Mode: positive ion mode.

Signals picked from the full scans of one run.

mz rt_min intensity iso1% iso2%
633.113 4.86 1.1e2 - -
379.044 4.86 1.1e2 - -
233.974 4.86 9.9e1 - -
517.128 4.86 8.4e1 - -
436.025 4.86 8.3e1 - -
809.055 4.86 5.6e1 - -
806.052 4.86 5.0e1 - -
231.978 4.88 2.9e2 - -
440.030 4.88 1.3e2 - -
477.039 4.88 8.6e1 - -
705.135 4.88 6.8e1 - -
169.978 4.88 4.5e1 - -
357.014 4.88 3.8e1 - -
185.973 4.88 3.1e1 - -
251.187 4.90 2.9e1 - -
358.115 4.93 5.0e2 - -
735.087 4.93 2.4e2 - -
730.084 4.93 2.0e2 - -
435.028 4.93 1.8e2 - -
734.082 4.93 1.5e2 - -
363.072 4.93 1.2e2 - -
533.019 4.93 1.1e2 - -
860.991 4.93 5.4e1 - -
466.976 4.93 5.1e1 - -
721.060 4.93 4.5e1 - -
187.986 4.93 4.1e1 - -
365.051 4.93 4.0e1 - -
397.006 4.95 1.3e3 - -
399.005 4.95 6.1e2 - -
398.015 4.95 2.7e2 - -
531.032 4.95 1.9e2 - -
866.970 4.95 3.5e1 - -
462.976 4.95 3.3e1 - -
178.037 4.97 2.4e2 - -
114.039 4.97 1.8e2 - -
1182.306 4.98 2.9e1 - -
158.005 5.00 3.2e1 - -
141.959 5.02 4.4e1 - -
142.993 5.03 3.2e1 - -
141.988 5.05 3.3e1 - -
138.981 5.12 9.3e1 - -
140.998 5.12 6.3e1 - -
100.962 5.15 3.7e1 - -
113.967 5.15 3.6e1 - -
186.971 5.17 6.3e1 - -
184.989 5.25 8.7e1 - -
141.961 5.27 5.0e1 - -
133.977 5.27 3.3e1 - -
142.994 5.31 3.8e1 - -
182.964 5.34 4.1e1 - -
113.965 5.36 4.1e1 - -
140.994 5.37 6.8e1 - -
207.066 5.41 4.8e1 - -
141.985 5.44 3.3e1 - -
140.996 5.51 6.9e1 - -
128.955 5.51 3.0e1 - -
112.519 5.56 2.8e1 - -
145.957 5.63 8.6e1 - -
186.971 5.63 6.4e1 - -
114.967 5.65 3.5e1 - -
202.127 5.66 5.0e2 - -
304.054 5.66 5.0e1 - -
117.964 5.68 9.0e1 - -
141.987 5.73 3.9e1 - -
184.988 5.76 1.1e2 - -
141.959 5.76 4.5e1 - -
142.995 5.80 3.5e1 - -
178.995 5.83 3.4e1 - -
142.991 5.92 4.4e1 - -
113.966 5.92 4.1e1 - -
100.963 5.92 3.8e1 - -
140.955 5.95 7.7e1 - -
108.965 5.97 3.1e1 - -
355.115 6.00 4.1e1 - -
550.042 6.00 3.3e1 - -
534.046 6.02 4.3e2 - -
236.115 6.02 1.9e2 - -
398.169 6.02 1.1e2 - -
454.088 6.02 9.9e1 - -
186.970 6.02 6.3e1 - -
186.973 6.12 7.2e1 - -
142.994 6.12 3.5e1 - -
139.990 6.14 7.7e1 - -
154.969 6.24 5.8e1 - -
140.996 6.34 7.7e1 - -
141.959 6.36 4.5e1 - -
113.018 6.36 3.1e1 - -
125.967 6.38 6.1e1 - -
298.865 6.38 2.9e1 - -
186.975 6.39 7.1e1 - -
182.965 6.44 5.2e1 - -
114.963 6.51 3.8e1 - -
141.987 6.53 3.5e1 - -
137.967 6.55 7.7e1 - -
100.962 6.58 4.3e1 - -
140.999 6.61 5.9e1 - -
111.521 6.61 3.9e1 - -
141.959 6.63 4.5e1 - -
145.957 6.67 8.5e1 - -
186.972 6.70 8.4e1 - -
138.981 6.77 9.7e1 - -
142.993 6.78 3.2e1 - -
140.995 6.80 7.4e1 - -
153.962 6.80 3.7e1 - -
141.986 6.82 3.9e1 - -
178.994 6.84 3.0e1 - -
128.954 6.85 2.9e1 - -
182.965 7.04 5.8e1 - -
178.991 7.04 3.8e1 - -
158.006 7.07 3.6e1 - -
112.519 7.14 3.0e1 - -
142.991 7.16 3.4e1 - -
108.963 7.16 3.0e1 - -
140.996 7.26 7.9e1 - -
178.993 7.26 3.0e1 - -
141.987 7.29 3.5e1 - -
141.960 7.31 4.7e1 - -
128.955 7.33 2.9e1 - -
100.961 7.38 3.5e1 - -
141.959 7.50 4.5e1 - -
100.510 7.52 3.9e2 - -
139.990 7.52 7.8e1 - -
142.991 7.55 4.0e1 - -
158.007 7.55 3.6e1 - -
133.979 7.57 2.9e1 - -
140.994 7.58 6.9e1 - -
101.968 7.58 6.5e1 - -
113.017 7.58 3.5e1 - -
141.988 7.60 3.9e1 - -
182.965 7.69 4.9e1 - -
113.020 7.70 3.0e1 - -
112.519 7.74 3.4e1 - -
153.962 7.86 3.0e1 - -
108.964 7.86 3.0e1 - -
302.868 7.87 2.8e1 - -
125.966 7.96 4.3e1 - -
140.996 7.97 6.4e1 - -
178.993 7.99 3.4e1 - -
141.983 8.01 3.3e1 - -
141.960 8.03 3.8e1 - -
100.014 8.11 1.1e2 - -
125.968 8.13 5.2e1 - -
133.978 8.13 2.9e1 - -
267.903 8.18 2.8e1 - -
158.965 8.21 8.7e1 - -
186.972 8.28 6.2e1 - -
101.012 8.30 6.8e1 - -
112.520 8.31 3.4e1 - -
158.008 8.33 2.9e1 - -
141.962 8.35 4.2e1 - -
102.509 8.35 3.2e1 - -
141.986 8.42 3.2e1 - -
138.981 8.45 8.6e1 - -
113.017 8.45 3.1e1 - -
154.971 8.48 5.0e1 - -
142.993 8.48 3.3e1 - -
140.995 8.50 6.8e1 - -
182.962 8.54 4.2e1 - -
186.976 8.60 6.6e1 - -
140.994 8.62 7.0e1 - -
153.960 8.62 3.1e1 - -
100.961 8.65 3.5e1 - -
182.967 8.67 4.3e1 - -
141.959 8.76 4.7e1 - -
113.964 8.81 4.6e1 - -
145.957 8.82 7.9e1 - -
158.007 8.82 3.0e1 - -
182.963 8.86 3.5e1 - -
186.982 8.88 4.5e1 22 20
140.999 8.89 7.2e1 - -
154.969 8.89 5.4e1 - -
137.967 8.91 6.7e1 - -
128.955 9.03 2.8e1 - -
140.995 9.06 7.0e1 - -
325.039 9.08 4.8e1 - -
387.181 9.10 9.9e2 30 -
121.067 9.10 1.8e2 15 -
466.224 9.10 1.3e2 37 -
267.127 9.10 8.8e1 16 -
474.251 9.10 6.2e1 - -
281.104 9.10 4.4e1 - -
409.163 9.10 3.8e1 - -
369.174 9.10 3.7e1 - -
488.264 9.10 3.2e1 - -
415.134 9.10 2.8e1 - -
489.105 9.11 1.3e2 - -
432.239 9.11 1.2e2 37 -
105.073 9.11 1.2e2 12 -
404.207 9.11 1.0e2 - -
418.228 9.11 6.0e1 24 -
186.972 9.11 5.3e1 - -
222.051 9.11 5.3e1 - -
267.125 9.13 5.2e1 - -
158.003 9.15 2.8e1 - -
154.970 9.16 5.4e1 - -
141.987 9.16 3.2e1 - -
142.994 9.18 3.3e1 - -
125.966 9.25 4.3e1 - -
186.981 9.27 6.1e1 - -
182.963 9.27 3.9e1 - -
